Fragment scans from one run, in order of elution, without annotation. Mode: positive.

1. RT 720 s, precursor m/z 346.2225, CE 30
122.265 / 100.00
172.711 / 89.11
238.365 / 97.41

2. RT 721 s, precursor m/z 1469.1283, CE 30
184.073 / 100.00
198.124 / 7.14
378.314 / 7.66
753.611 / 15.17
773.631 / 7.25
1183.609 / 7.64

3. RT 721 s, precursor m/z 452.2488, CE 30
70.983 / 73.97
133.086 / 100.00
136.952 / 73.49
314.961 / 79.98
315.006 / 86.04

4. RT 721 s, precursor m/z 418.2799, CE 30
73.003 / 74.32
75.935 / 65.87
88.112 / 100.00
334.093 / 74.02

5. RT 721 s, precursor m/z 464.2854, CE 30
52.989 / 100.00
153.071 / 80.71
154.977 / 81.69
312.928 / 95.17

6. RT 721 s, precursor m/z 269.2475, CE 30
74.406 / 92.24
127.659 / 87.55
175.150 / 100.00

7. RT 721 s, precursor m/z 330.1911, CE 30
57.277 / 95.85
60.717 / 97.36
86.542 / 100.00
87.603 / 90.09
135.235 / 89.50
326.748 / 92.92

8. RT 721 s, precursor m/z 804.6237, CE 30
99.256 / 11.02
105.786 / 11.04
146.982 / 17.71
159.389 / 11.23
164.843 / 12.20
184.073 / 100.00

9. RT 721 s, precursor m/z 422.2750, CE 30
52.162 / 71.19
64.898 / 75.68
71.202 / 78.32
247.659 / 100.00

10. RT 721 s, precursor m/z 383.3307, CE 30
62.639 / 38.16
72.227 / 42.60
72.389 / 35.57
73.719 / 36.72
91.184 / 40.23
108.014 / 38.99
126.955 / 37.50
383.331 / 100.00

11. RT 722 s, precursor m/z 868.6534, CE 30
184.073 / 100.00
185.077 / 1.74
810.602 / 6.56
811.605 / 1.28

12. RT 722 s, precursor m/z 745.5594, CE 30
81.070 / 2.87
86.096 / 2.15
95.085 / 2.55
184.073 / 100.00
315.209 / 1.32
575.506 / 2.98
576.507 / 12.07
602.524 / 2.04
603.525 / 2.85
604.523 / 9.13

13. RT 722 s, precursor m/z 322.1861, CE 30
167.295 / 85.94
263.100 / 100.00
291.303 / 99.02

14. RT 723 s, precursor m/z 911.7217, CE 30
184.074 / 100.00
202.801 / 69.68
800.136 / 71.73
840.610 / 63.62

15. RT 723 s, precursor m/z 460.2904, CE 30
102.127 / 54.79
159.066 / 100.00
206.255 / 57.96
265.151 / 57.18

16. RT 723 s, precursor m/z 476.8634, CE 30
55.089 / 100.00
67.220 / 88.57
72.715 / 78.37
125.251 / 98.34
154.887 / 80.08
181.308 / 76.42
200.847 / 94.97

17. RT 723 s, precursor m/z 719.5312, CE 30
362.174 / 31.88
448.679 / 32.08
577.514 / 55.96
578.513 / 100.00
607.666 / 29.76
705.713 / 27.88

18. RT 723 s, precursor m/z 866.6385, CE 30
184.073 / 100.00
252.121 / 28.15
285.543 / 32.84
534.875 / 29.37

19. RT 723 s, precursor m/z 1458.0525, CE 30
184.073 / 12.21
575.505 / 75.63
601.518 / 100.00
602.529 / 11.47

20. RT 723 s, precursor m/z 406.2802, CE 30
88.112 / 100.00
95.896 / 74.32
134.114 / 69.82
292.851 / 76.51
326.207 / 87.01

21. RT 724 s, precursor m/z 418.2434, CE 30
57.306 / 85.16
60.203 / 100.00
97.065 / 72.71
325.716 / 72.61

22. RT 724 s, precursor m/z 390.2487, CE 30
71.085 / 15.32
117.118 / 10.36
149.023 / 100.00
167.034 / 16.78
360.682 / 10.93

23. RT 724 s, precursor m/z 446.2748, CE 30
50.672 / 78.32
59.471 / 77.05
60.240 / 73.68
88.112 / 100.00
102.128 / 92.09
105.703 / 74.12
125.305 / 71.83
130.619 / 86.38
155.502 / 87.89
172.622 / 84.42

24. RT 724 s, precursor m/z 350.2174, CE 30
54.950 / 92.09
85.113 / 100.00
177.333 / 88.96
232.343 / 95.65

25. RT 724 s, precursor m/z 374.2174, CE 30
57.931 / 78.22
58.974 / 82.23
59.901 / 76.95
63.082 / 76.51
71.016 / 85.30
78.028 / 80.81
81.909 / 76.66
84.020 / 90.38
88.112 / 82.23
95.003 / 80.37
95.073 / 100.00
102.030 / 72.46
111.845 / 99.85
113.921 / 92.77
116.110 / 85.21
125.129 / 82.86
162.157 / 78.22
170.980 / 73.63
212.771 / 80.32
222.047 / 74.27
234.861 / 83.35
258.936 / 82.81
275.849 / 79.05
287.351 / 88.38
291.080 / 75.59
302.361 / 77.88
318.393 / 77.54
338.807 / 75.78

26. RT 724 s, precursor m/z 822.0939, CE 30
86.096 / 2.96
125.000 / 1.53
184.073 / 100.00

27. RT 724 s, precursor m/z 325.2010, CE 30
121.100 / 84.42
123.080 / 65.48
130.064 / 89.16
172.993 / 100.00
249.054 / 72.71

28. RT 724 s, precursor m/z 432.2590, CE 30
50.033 / 86.43
88.112 / 100.00
235.074 / 74.90
250.848 / 81.35

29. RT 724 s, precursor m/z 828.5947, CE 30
146.982 / 13.44
184.073 / 100.00
256.751 / 12.27
415.079 / 11.76
786.529 / 13.24

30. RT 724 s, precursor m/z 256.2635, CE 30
85.947 / 21.31
182.973 / 24.88
243.593 / 19.79
256.263 / 100.00

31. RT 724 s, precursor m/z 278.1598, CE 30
67.054 / 49.49
74.037 / 43.99
115.075 / 73.93
149.023 / 100.00

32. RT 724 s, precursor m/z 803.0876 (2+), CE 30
167.095 / 9.46
184.073 / 100.00
392.918 / 11.60
575.504 / 26.44
951.320 / 10.97
1093.833 / 10.44
1301.881 / 11.41

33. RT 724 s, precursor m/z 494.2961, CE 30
62.016 / 90.04
70.992 / 78.56
85.806 / 100.00
443.984 / 82.62

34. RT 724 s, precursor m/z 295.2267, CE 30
52.353 / 91.80
52.871 / 100.00
95.262 / 91.65
173.704 / 92.33

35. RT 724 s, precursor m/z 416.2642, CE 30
81.578 / 75.05
373.944 / 100.00

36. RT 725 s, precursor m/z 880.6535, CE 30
153.921 / 1.30
184.073 / 100.00
192.233 / 1.39
490.217 / 1.24
822.603 / 7.35

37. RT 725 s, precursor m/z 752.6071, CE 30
86.097 / 1.94
184.073 / 100.00
227.189 / 1.05
553.506 / 1.02

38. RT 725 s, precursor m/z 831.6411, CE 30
97.101 / 3.42
122.065 / 3.53
146.982 / 60.50
155.808 / 3.76
184.073 / 100.00
185.078 / 14.16
195.879 / 3.94
219.108 / 3.69
388.260 / 3.48
627.536 / 16.94
648.502 / 4.99
649.516 / 73.49
773.495 / 25.00
789.261 / 4.31

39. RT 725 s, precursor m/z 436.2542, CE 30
56.345 / 53.56
78.312 / 55.22
149.024 / 100.00
149.802 / 52.25
173.299 / 59.42
265.670 / 62.45

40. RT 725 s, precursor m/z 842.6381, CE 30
96.089 / 16.15
184.073 / 100.00
381.191 / 15.67
505.930 / 15.00
642.774 / 17.92
659.318 / 16.27

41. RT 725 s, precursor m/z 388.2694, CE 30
59.007 / 42.80
88.112 / 100.00
346.958 / 41.87

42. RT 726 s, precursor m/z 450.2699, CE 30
74.058 / 64.70
88.112 / 100.00
107.849 / 60.06
188.238 / 55.27
256.768 / 60.84

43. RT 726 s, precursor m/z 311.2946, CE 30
117.631 / 100.00
203.798 / 79.83
221.453 / 84.28

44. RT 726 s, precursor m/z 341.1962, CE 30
60.237 / 100.00
70.423 / 88.18
73.301 / 86.57
128.301 / 91.89

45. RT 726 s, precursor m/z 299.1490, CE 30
55.599 / 95.80
64.486 / 97.66
86.069 / 93.21
95.926 / 90.14
121.436 / 100.00
127.449 / 96.14
147.363 / 91.60
209.899 / 96.44

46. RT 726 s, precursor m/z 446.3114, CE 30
70.946 / 57.37
88.112 / 100.00
88.296 / 60.89
88.778 / 57.96
122.169 / 60.21
126.274 / 54.15
236.725 / 74.80
369.558 / 62.30

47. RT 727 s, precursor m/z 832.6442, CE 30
95.085 / 3.46
107.086 / 1.53
109.102 / 2.31
121.101 / 3.03
135.117 / 1.34
138.023 / 1.17
146.982 / 87.35
163.148 / 1.67
184.073 / 16.92
185.077 / 2.29
491.254 / 4.47
570.890 / 1.62
627.533 / 19.69
628.536 / 2.43
649.516 / 100.00
650.520 / 9.78
773.328 / 1.43
773.507 / 37.30
774.513 / 2.97

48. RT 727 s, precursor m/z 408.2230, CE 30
53.524 / 93.55
54.997 / 86.62
56.301 / 74.85
74.587 / 87.79
96.698 / 81.20
132.621 / 100.00
192.517 / 82.81

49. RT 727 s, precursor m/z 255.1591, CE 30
53.485 / 74.22
61.791 / 70.31
93.650 / 72.75
123.080 / 100.00
144.080 / 77.83
144.592 / 80.66

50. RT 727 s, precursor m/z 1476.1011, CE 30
184.073 / 100.00
185.076 / 6.28
473.832 / 3.27
1437.530 / 3.14

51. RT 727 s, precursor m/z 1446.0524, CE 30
184.074 / 16.42
485.239 / 8.65
563.503 / 78.56
601.521 / 100.00
744.783 / 9.12
756.826 / 8.94

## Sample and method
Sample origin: Caenorhabditis elegans
Instrument: Thermo Orbitrap ID-X Tribrid
Sample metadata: material: whole worms (day 1 adults); medium: NGM plates with OP50, 51 mM NaCl; method: positive mode lipidomics, C18; time: day 1 adult; genotype: osm-8(dr170) ptr-23(dr180) double mutant; chromatography: Reversed phase; Thermo Accucore Vanquish C18+ UHPLC (100 x 2.1mm, 1.5um)
Title: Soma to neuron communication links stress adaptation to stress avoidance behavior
